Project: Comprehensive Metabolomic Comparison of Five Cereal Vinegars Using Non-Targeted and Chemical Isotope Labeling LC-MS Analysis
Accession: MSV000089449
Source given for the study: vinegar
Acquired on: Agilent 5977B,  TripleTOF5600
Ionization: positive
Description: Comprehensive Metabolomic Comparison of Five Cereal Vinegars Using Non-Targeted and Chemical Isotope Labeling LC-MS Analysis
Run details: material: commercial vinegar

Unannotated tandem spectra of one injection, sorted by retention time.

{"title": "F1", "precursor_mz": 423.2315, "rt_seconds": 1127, "mass": [167.0672,168.0839,196.0702,215.1713,220.0407,309.1517,377.1380,385.1625,405.1891], "i": [527,396,999,299,605,358,990,200,205]}

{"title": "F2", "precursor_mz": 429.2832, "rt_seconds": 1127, "mass": [79.0596,197.0810,309.1281,365.1727,383.1624,383.1960,384.1393,384.2601,429.2786], "i": [23,9,11,124,134,77,89,38,999]}

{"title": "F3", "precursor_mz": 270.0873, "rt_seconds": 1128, "mass": [77.0398,105.0351,105.0744,120.0823,140.0489,140.0626,167.0598,167.0827,168.0808,224.0806,224.1038,224.1408,226.1585], "i": [228,456,57,203,668,88,999,72,72,56,111,83,335]}

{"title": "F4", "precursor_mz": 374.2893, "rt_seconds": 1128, "mass": [55.0561,73.0485,137.1283,198.1513,252.9655,253.9661,268.0060,268.9892,270.0048,275.1961,303.2241,338.2568,339.2581,356.2501], "i": [95,182,224,120,203,305,209,558,279,282,999,78,157,160]}

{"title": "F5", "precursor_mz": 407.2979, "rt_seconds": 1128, "mass": [55.0582,69.0707,81.0743,149.1290,317.1432,353.2757,389.1794], "i": [473,442,96,519,379,999,419]}

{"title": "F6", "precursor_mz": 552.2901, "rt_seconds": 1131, "mass": [384.2219,402.2404,552.2933], "i": [182,999,187]}

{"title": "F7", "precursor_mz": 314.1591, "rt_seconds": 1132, "mass": [91.0493,101.0578,137.0579,171.0807,179.0554,179.0759,196.1136,237.1116,261.1508,281.0580], "i": [129,656,999,236,241,482,63,416,291,75]}

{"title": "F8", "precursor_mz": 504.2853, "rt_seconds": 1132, "mass": [150.0847,248.0917,253.0926], "i": [577,742,999]}

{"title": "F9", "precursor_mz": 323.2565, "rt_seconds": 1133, "mass": [55.0578,67.0580,91.0573,93.0723,95.0851,96.0771,107.0823,111.0869,121.1023,151.0787,156.8935,182.1181,208.0939,261.1381], "i": [229,506,627,224,151,151,320,163,170,285,387,209,334,999]}

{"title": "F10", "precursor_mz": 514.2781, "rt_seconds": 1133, "mass": [86.0956,120.0836,183.1480,271.1331,334.1670,338.1400,451.2213,514.2803], "i": [42,540,303,147,327,82,999,508]}

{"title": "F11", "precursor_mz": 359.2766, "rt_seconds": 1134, "mass": [70.0277,79.0560,81.0694,86.0975,88.0415,95.0844,116.0367,134.0493,172.0677,190.0166,285.1360], "i": [289,175,44,999,139,48,53,485,129,204,333]}

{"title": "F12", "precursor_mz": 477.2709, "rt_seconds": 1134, "mass": [221.1182,249.1123,315.0871,431.2052,477.2702], "i": [63,101,999,177,139]}

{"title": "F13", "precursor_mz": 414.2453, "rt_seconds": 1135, "mass": [154.0867,195.0685,220.0660,257.1522,396.2412,414.2403], "i": [51,57,152,66,81,999]}

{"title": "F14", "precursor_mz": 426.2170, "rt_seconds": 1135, "mass": [67.0572,86.0954,138.0909,152.1036,152.1170,154.1174,165.0805,180.0974,182.0772,222.1509,252.0272,295.1322,329.1528,426.2188], "i": [64,158,123,48,65,32,34,140,106,39,83,135,190,999]}

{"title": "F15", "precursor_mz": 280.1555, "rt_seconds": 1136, "mass": [65.0396,77.0410,103.0538,118.0627,120.0798,121.0269,122.0343,149.0214,150.0252,166.0856,201.0487,202.0417,206.0797], "i": [52,75,208,45,999,98,76,449,516,97,126,88,147]}

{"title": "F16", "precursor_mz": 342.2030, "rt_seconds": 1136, "mass": [81.0738,127.0002,127.0097,157.0947,166.0751,182.0476,197.1307,278.1117,342.2016], "i": [88,55,55,185,190,265,69,328,999]}

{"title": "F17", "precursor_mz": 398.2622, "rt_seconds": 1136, "mass": [70.0669,112.0737,116.0679,137.1051,140.0719,160.1294,168.1037,211.1475,239.1377,334.2135,380.2491,398.2617], "i": [84,106,14,7,134,24,24,69,58,23,18,999]}

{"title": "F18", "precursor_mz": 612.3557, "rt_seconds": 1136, "mass": [221.0888,223.0773,267.0033,269.0023,281.0582,295.2125,295.2267,355.0586,355.0706,356.0670,357.0699,402.9789,417.0213,612.3491], "i": [295,148,216,271,222,284,170,467,187,374,999,431,67,491]}

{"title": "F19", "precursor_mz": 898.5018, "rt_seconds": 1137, "mass": [181.1023,407.2503,412.2512,435.2616,492.2463,492.2887,549.3053,549.3497,577.3184,620.3293,620.3562,705.3910,733.4261,880.4716], "i": [115,80,208,261,202,366,506,107,164,623,269,181,999,101]}

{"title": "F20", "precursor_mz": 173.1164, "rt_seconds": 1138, "mass": [55.9366,55.9425,62.9854,71.0607,76.0226,88.0167,90.9024,90.9395,103.0364,129.0352,131.9289], "i": [138,59,146,67,253,383,999,50,187,150,273]}

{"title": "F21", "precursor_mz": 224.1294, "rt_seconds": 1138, "mass": [118.9209,122.0732,133.0172,134.0172,150.0405,162.9697,163.9621,164.9771,176.9859,190.0197,191.0005,192.0016,207.0402,208.0309], "i": [97,49,51,64,54,57,57,85,74,92,214,794,143,999]}

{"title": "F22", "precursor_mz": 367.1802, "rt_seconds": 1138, "mass": [91.0532,128.0656,211.0649,248.1349,254.1487,331.1584,349.2079,367.1759], "i": [100,157,202,110,111,569,260,999]}

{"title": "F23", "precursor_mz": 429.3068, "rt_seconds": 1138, "mass": [86.0982,154.0857,160.1267,181.0531,270.1173,296.1768,383.2029,411.1355,411.1999], "i": [999,223,909,483,295,618,703,728,364]}

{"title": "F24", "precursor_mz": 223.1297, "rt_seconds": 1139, "mass": [73.0458,75.0275,118.9964,133.0128,160.9509,162.9689,164.9813,175.9726,190.9995,207.0298,209.0097], "i": [41,50,89,134,115,128,154,85,999,864,78]}

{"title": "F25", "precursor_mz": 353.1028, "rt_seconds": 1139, "mass": [119.0867,165.0668,189.0612,206.0635,232.0595,234.0692,234.0798,247.0668,247.0827,248.0770,249.0899,275.0608,277.0797,321.0743], "i": [94,184,118,328,414,175,131,360,202,180,271,664,167,999]}

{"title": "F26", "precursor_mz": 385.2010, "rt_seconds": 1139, "mass": [70.0633,86.0929,133.0766,160.1361,161.1384,175.1105,197.1395,339.1801,367.1496], "i": [327,121,451,825,745,173,732,480,999]}

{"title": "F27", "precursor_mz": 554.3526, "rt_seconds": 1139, "mass": [86.0942,140.0739,253.1451,253.1607,296.0953,303.1305,324.1780,363.1355], "i": [67,258,346,346,999,379,522,415]}

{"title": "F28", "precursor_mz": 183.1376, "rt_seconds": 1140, "mass": [51.0285,55.9373,56.9454,67.0560,67.9364,69.0743,72.9359,77.0398,80.9732,97.9654,98.9801,100.9364,105.0300,115.0537], "i": [214,386,999,111,258,45,70,251,257,121,54,82,112,88]}

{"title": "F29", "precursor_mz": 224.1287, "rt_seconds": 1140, "mass": [82.0660,96.9388,119.9976,136.9448,137.9609,161.9529,162.9639,163.9726,165.9851,191.0029,192.0001,208.0323], "i": [72,45,131,40,54,189,44,44,212,205,866,999]}

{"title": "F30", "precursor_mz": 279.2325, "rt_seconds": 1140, "mass": [93.0351,121.0293,149.0231,201.0453], "i": [45,115,999,140]}

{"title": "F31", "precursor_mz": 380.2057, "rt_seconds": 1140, "mass": [74.1005,80.0528,108.0489,118.9900,122.0553,181.0569,249.1418,267.1159,267.1293,362.1479,362.2069,380.2057], "i": [15,30,27,19,28,46,40,139,77,65,81,999]}

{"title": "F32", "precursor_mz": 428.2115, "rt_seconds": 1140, "mass": [67.0583,234.1472,278.1257], "i": [123,916,999]}

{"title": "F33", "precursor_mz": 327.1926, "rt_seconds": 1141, "mass": [98.9863,100.0373,152.0680,155.0727,168.1049,175.0163,182.0864,210.0886,215.0432,228.0983,233.0291,251.0468,291.1947,309.1681], "i": [999,373,299,186,363,198,755,216,219,225,228,296,318,197]}

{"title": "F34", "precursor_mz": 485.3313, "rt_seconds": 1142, "mass": [55.0541,72.0822,86.0979,255.1611,353.2202], "i": [79,632,394,509,999]}

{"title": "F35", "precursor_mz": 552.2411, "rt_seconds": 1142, "mass": [167.0614,195.0562,296.1015,324.1013,375.1690,402.2332,402.2512,511.1123], "i": [278,270,999,426,42,237,216,146]}

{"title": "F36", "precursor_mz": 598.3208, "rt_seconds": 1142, "mass": [70.0654,164.1039,164.1140,192.0997,213.1234,289.1604,310.1779,552.1919], "i": [104,356,158,600,542,999,762,291]}

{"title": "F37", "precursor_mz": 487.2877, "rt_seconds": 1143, "mass": [390.1922,487.2828], "i": [96,999]}

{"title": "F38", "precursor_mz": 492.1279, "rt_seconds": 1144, "mass": [158.0571,167.0775,189.0816,228.0566,228.0696,245.0832,249.0929,265.1122,270.0753,307.1193,352.1159,474.2074,475.1144], "i": [141,109,77,212,380,88,44,46,438,49,999,244,244]}

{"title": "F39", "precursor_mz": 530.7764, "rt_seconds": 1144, "mass": [70.0687,86.0976,120.0830,166.0860,195.0744,217.1356,240.0923,245.1163,279.1799,330.2187,337.1410,358.2067,415.2334,456.2285], "i": [632,296,740,999,278,763,834,773,200,362,220,226,244,340]}

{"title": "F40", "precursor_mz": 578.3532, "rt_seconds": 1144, "mass": [70.0683,86.0983,144.1007,181.0951,199.1850,209.0921,257.1880,294.1732,322.1732,397.1069,407.2494,407.2699,435.2634,578.3468], "i": [181,390,999,292,105,108,89,266,400,99,621,349,799,850]}

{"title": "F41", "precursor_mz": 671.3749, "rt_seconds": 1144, "mass": [70.0676,141.1039,169.0962,300.1927,469.2463,469.2627,512.2874,540.2878,671.3694], "i": [91,107,147,999,90,95,142,270,179]}

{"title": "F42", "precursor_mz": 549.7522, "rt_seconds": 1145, "mass": [70.0678,84.0467,255.0731,362.1224,375.1363,396.6598,410.1674,430.1904,453.2137,476.2036], "i": [112,184,320,127,777,999,135,416,142,657]}

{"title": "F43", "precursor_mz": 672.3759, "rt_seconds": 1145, "mass": [70.0666,141.1007,169.0988,277.2227,300.1964,301.1977,474.2643,541.2539,672.3680], "i": [102,168,66,67,999,491,44,212,157]}

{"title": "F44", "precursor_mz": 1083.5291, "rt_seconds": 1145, "mass": [709.3681,936.5190,1083.5239], "i": [69,79,999]}

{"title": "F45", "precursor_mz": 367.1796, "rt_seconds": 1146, "mass": [147.0836,149.0292,167.0383,195.0739,211.0628,221.0425,223.0888,249.0827,251.0913,275.1949,289.1246,313.1559,331.1635,349.1863], "i": [312,125,232,718,999,305,576,324,936,256,350,273,608,672]}

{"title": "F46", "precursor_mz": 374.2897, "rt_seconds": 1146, "mass": [73.0472,98.9731,115.0355,148.0625,175.1478,208.0255,252.9666,268.0233,268.9969,269.9957,270.9726,293.2161,328.1598,358.0764], "i": [150,140,113,214,140,203,224,115,433,202,232,241,255,999]}

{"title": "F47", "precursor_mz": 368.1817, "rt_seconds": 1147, "mass": [82.0680,84.0438,86.0968,96.0411,101.0636,110.0607,122.0577,152.1073,154.1219,251.0904,252.1033,265.1905,293.1909], "i": [97,73,74,130,107,84,59,999,744,127,169,260,137]}

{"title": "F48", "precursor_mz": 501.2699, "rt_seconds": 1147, "mass": [86.0943,108.0442,136.1126,146.0892,164.1071,192.1024,213.1235,233.1633,261.1606,289.1529,333.1663,381.1420,386.2035,501.2692], "i": [37,65,84,60,641,490,163,216,101,290,126,51,65,999]}

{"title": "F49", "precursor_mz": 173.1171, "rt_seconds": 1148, "mass": [62.9803,71.0585,76.0226,84.9571,88.0074,90.9016,103.0314,127.0598,128.0592,131.9324], "i": [80,268,175,93,94,999,272,151,227,115]}

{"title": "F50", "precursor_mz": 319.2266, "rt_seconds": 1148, "mass": [133.1059,153.9926,154.0084,189.0485,213.0541,229.0717,230.0760,230.0937,249.1272,255.0493,271.0934,273.0648,273.0785,273.0956], "i": [261,633,188,208,221,343,172,172,239,241,249,593,187,999]}

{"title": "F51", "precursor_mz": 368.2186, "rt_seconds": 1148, "mass": [86.0949,101.0385,101.0626,152.1039,154.1247,157.0995,179.0845,181.0673,211.0715,225.1534,225.1593,235.1541,332.1576,368.2238], "i": [185,150,150,706,680,999,200,201,290,224,336,76,363,669]}

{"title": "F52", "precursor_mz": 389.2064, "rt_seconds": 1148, "mass": [70.0671,73.0508,79.0551,129.0533,144.1019,161.1341,191.0007,207.0314,251.9607,266.9971,268.0069,356.0703,356.0934,372.1038], "i": [200,292,137,349,164,173,142,491,732,698,895,999,129,132]}

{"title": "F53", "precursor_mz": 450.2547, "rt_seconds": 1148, "mass": [120.0840,136.0816,155.0841,171.1119,283.0296,319.1603,432.2298,432.2534,450.2495], "i": [147,157,42,176,170,811,210,420,999]}

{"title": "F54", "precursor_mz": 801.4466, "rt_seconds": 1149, "mass": [311.1638,338.2062,395.2206,452.2290,452.2424,452.2752,469.1928,523.2877,537.2937,577.3354,636.3423,636.3724,636.3942,801.4393], "i": [107,149,121,151,238,86,176,999,188,146,743,231,102,115]}

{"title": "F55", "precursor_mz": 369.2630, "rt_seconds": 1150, "mass": [86.0988,135.0801,147.1174,158.1027,226.1230,226.1601,226.1728,238.9884,241.1017,256.0670,351.1789], "i": [110,69,108,447,267,356,89,183,276,190,999]}

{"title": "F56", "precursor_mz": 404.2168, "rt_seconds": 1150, "mass": [69.0732,80.0466,136.1070,164.1074,192.1012,233.1703,239.0495,257.0990,261.0389,261.1358,309.2102,323.2419,386.2451,387.2498], "i": [171,184,360,989,999,472,318,248,582,250,272,370,202,405]}

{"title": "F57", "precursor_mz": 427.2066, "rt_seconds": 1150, "mass": [280.1170,349.1744,367.1700,377.1054], "i": [172,769,197,999]}

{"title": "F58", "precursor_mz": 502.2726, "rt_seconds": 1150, "mass": [136.1087,164.1075,165.1031,165.1101,192.1081,193.1080,213.1259,230.0735,233.1588,262.1471,262.1620,290.1566,359.2229,502.2767], "i": [217,389,38,248,247,154,141,45,23,24,48,266,127,999]}

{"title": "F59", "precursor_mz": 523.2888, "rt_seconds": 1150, "mass": [70.0674,120.0771,232.0915,263.1367,308.2630,329.1266,329.1468,408.1792,410.2046,426.1972,495.2672,505.1669], "i": [125,145,111,627,45,62,310,121,52,999,57,86]}

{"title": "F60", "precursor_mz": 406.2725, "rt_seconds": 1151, "mass": [81.0707,86.0989,120.0848,225.1490,244.1398,275.0396,317.2140,335.2220,360.1769,406.2688], "i": [67,278,492,225,117,248,999,411,709,980]}

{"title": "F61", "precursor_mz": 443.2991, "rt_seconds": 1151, "mass": [137.0275,140.0640,368.1810,383.2799,397.1663,397.1817,425.1941,443.2979], "i": [20,20,64,327,33,100,34,999]}

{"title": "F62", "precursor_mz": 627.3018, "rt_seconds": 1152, "mass": [86.0982,267.1130,542.2601], "i": [999,220,940]}

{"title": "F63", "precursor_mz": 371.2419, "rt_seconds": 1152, "mass": [73.0488,129.0546,133.0143,147.0698,178.9628,222.9382,248.9896,250.9674,265.0206,266.9987,268.9767,281.0475,285.0126,355.0702], "i": [271,55,51,45,74,48,133,464,127,999,105,199,70,315]}

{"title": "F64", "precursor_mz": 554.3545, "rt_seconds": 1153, "mass": [70.0672,112.0782,140.0704,225.1631,253.1536,324.1840,324.1935,326.2047,437.2561,536.1577,536.2475,554.3477], "i": [158,67,541,189,999,114,453,114,198,73,146,223]}

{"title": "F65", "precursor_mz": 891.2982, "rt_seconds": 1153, "mass": [205.0478,453.1686,666.2541,873.3400,891.3044], "i": [162,56,90,52,999]}

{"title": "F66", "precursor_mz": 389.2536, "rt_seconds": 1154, "mass": [73.0437,95.0437,191.1402,250.9668,251.9611,266.0216,267.0070,267.9922,268.9830,299.1973,305.2078,335.2099,356.0491,356.0693], "i": [326,335,211,272,545,249,405,999,250,198,200,279,648,648]}

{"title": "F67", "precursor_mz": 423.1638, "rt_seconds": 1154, "mass": [167.0695,181.0435,191.0651,191.0787,195.0801,230.1279,267.0976,278.0962,283.0877,329.0970,343.1134,359.0952,359.1185,405.1451], "i": [579,185,143,143,192,157,225,172,290,999,319,130,261,277]}

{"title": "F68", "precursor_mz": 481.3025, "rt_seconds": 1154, "mass": [70.0668,86.0971,155.1069,160.1374,181.0943,199.1807,209.0944,269.0941,273.2078,273.2237], "i": [325,744,100,999,414,113,116,88,442,221]}

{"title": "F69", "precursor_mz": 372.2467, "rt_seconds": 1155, "mass": [73.0493,179.1159,248.9817,250.0004,250.9653,251.9636,251.9786,266.0057,266.9976,268.0015,269.9864,282.0485,356.0718,372.2441], "i": [373,113,114,171,229,625,115,147,597,999,138,192,867,302]}

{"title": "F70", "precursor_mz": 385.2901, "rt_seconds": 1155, "mass": [144.0982,149.9610,191.0762,205.0675,293.0761,304.0786,305.0724,309.0874,320.0655,321.0757,325.0994,353.0927,353.1063,385.2932], "i": [336,158,139,103,98,100,150,101,103,577,104,175,418,999]}

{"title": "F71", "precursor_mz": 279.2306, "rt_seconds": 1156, "mass": [121.0282,149.0225,201.0476,233.0678], "i": [82,999,157,48]}

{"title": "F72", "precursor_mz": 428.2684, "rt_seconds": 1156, "mass": [131.0468,133.9922,162.0984,165.0677,238.0685,248.0592,295.1890,353.0900,369.0680], "i": [161,163,269,91,218,999,242,530,406]}

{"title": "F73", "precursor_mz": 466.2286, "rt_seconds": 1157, "mass": [69.0346,87.0467,155.0732,173.0793,241.1075,241.1223,259.1167,277.1291,280.2302,350.2106,351.1593,363.1602,449.2009,466.2352], "i": [750,343,999,770,156,208,565,807,168,250,125,796,283,541]}

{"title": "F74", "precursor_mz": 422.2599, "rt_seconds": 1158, "mass": [109.0993,149.0205,163.0756,196.0987,219.1080,229.1303,229.1439,244.0589,246.0705,263.1343,269.1802,277.2390,309.1851,422.2542], "i": [315,164,128,352,199,203,355,210,158,163,330,223,707,999]}

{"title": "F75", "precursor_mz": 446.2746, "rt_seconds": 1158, "mass": [136.0572,140.0755,193.1238,225.1402,253.1544,299.1215,318.1140,342.0255,349.2380,393.2407,446.2732], "i": [384,49,114,247,294,71,147,76,230,326,999]}

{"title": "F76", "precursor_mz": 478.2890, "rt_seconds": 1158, "mass": [86.0948,195.0998,226.1122,252.1205,319.1897,364.0664,365.2096,460.1408,460.2468], "i": [65,98,53,334,782,67,999,225,75]}

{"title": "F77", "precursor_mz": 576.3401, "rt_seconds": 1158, "mass": [86.0968,211.0561,247.1498,279.1633,310.1152,323.1516,364.1917,367.1667,367.1939,368.1791,384.1370,399.1383,477.2637,558.2435], "i": [122,64,551,220,578,236,251,672,999,84,172,262,526,207]}

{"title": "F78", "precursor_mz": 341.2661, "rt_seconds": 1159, "mass": [77.0403,81.0351,91.0523,135.1128,152.0605,165.0701,166.0789,167.0902,181.0708,205.0483,215.0173,229.0412,295.1976], "i": [221,50,373,195,999,215,288,72,301,600,246,676,96]}

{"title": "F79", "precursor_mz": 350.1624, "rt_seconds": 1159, "mass": [120.0760,142.0812,149.9583,167.0934,185.0974,198.0664,219.0382,226.0680,241.0857,273.1093,279.0904,283.0903,304.1462,315.1181], "i": [136,85,217,115,96,200,79,107,999,248,89,388,93,895]}

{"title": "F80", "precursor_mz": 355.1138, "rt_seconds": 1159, "mass": [55.0572,73.0480,81.0709,111.0824,149.9566,149.9671,162.0635,199.0882,224.0374,250.9593,266.9934,293.2083,294.2382,355.1113], "i": [91,193,166,173,377,151,104,405,184,910,999,105,422,657]}

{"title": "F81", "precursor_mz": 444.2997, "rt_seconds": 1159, "mass": [168.1014,391.2146,444.3004], "i": [43,65,999]}

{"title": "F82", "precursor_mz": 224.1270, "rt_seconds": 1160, "mass": [94.0696,120.0046,132.9181,133.0084,146.0584,161.9496,163.9674,165.9840,176.9785,180.0814,190.0197,190.9942,191.9974,208.0335], "i": [104,59,82,62,97,182,160,115,95,72,98,123,935,999]}

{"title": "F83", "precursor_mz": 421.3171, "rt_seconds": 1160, "mass": [55.0542,69.0733,136.0760,149.0199,149.0337,175.1173,267.0587,341.2746], "i": [113,508,178,560,187,809,999,847]}

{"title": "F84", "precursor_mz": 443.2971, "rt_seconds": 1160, "mass": [192.0968,215.0330,267.0322,443.2993], "i": [28,49,33,999]}

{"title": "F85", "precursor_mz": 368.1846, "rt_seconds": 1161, "mass": [101.0595,105.0716,175.1125,188.0594,196.0820,211.0584,296.1393,332.1502,350.1818], "i": [999,48,124,43,131,45,161,114,234]}

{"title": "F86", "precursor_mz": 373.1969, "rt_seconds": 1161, "mass": [73.0470,84.0472,86.0938,148.0615,198.1472,230.1098,250.9826,252.9643,267.0181,267.9949,268.9984,283.0490,357.0562,357.0703], "i": [272,205,347,379,229,171,278,417,368,225,999,242,189,318]}

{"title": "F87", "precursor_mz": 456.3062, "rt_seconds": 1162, "mass": [69.0731,70.0690,86.0983,99.0465,184.1284,194.1185,212.1124,212.1272,245.1781,325.1871,416.1844,456.3019], "i": [103,104,999,46,378,431,315,672,846,56,252,628]}

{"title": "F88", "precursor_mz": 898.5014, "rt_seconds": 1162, "mass": [228.1341,299.1731,407.2598,435.2632,492.2802,549.3087,577.3111,577.3405,592.3331,620.3376,733.3742,733.4214,880.5174,898.4932], "i": [69,90,220,223,350,665,61,102,71,999,122,779,92,434]}

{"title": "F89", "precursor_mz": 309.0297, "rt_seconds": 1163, "mass": [55.0567,103.0521,135.0460,145.0204,149.9613,151.9750,153.9482,153.9559,177.0564,181.9552,219.0347,222.0697,263.0698,268.0897], "i": [83,113,453,151,999,103,69,259,278,113,515,83,90,182]}

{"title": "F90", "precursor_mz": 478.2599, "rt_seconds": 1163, "mass": [70.0678,86.0985,120.0832,206.1135,252.1151,252.1241,260.1685,275.2008,319.1975,365.2022,365.2161,398.2775,460.3029], "i": [266,274,50,196,578,361,293,528,731,999,434,363,390]}

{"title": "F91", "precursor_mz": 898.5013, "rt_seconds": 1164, "mass": [271.1763,299.1636,407.2666,435.2550,464.2551,492.2788,549.3016,577.3304,592.3414,620.3409,733.4164,880.4868,880.5138,898.4992], "i": [85,83,282,190,87,307,642,95,114,999,824,120,62,609]}
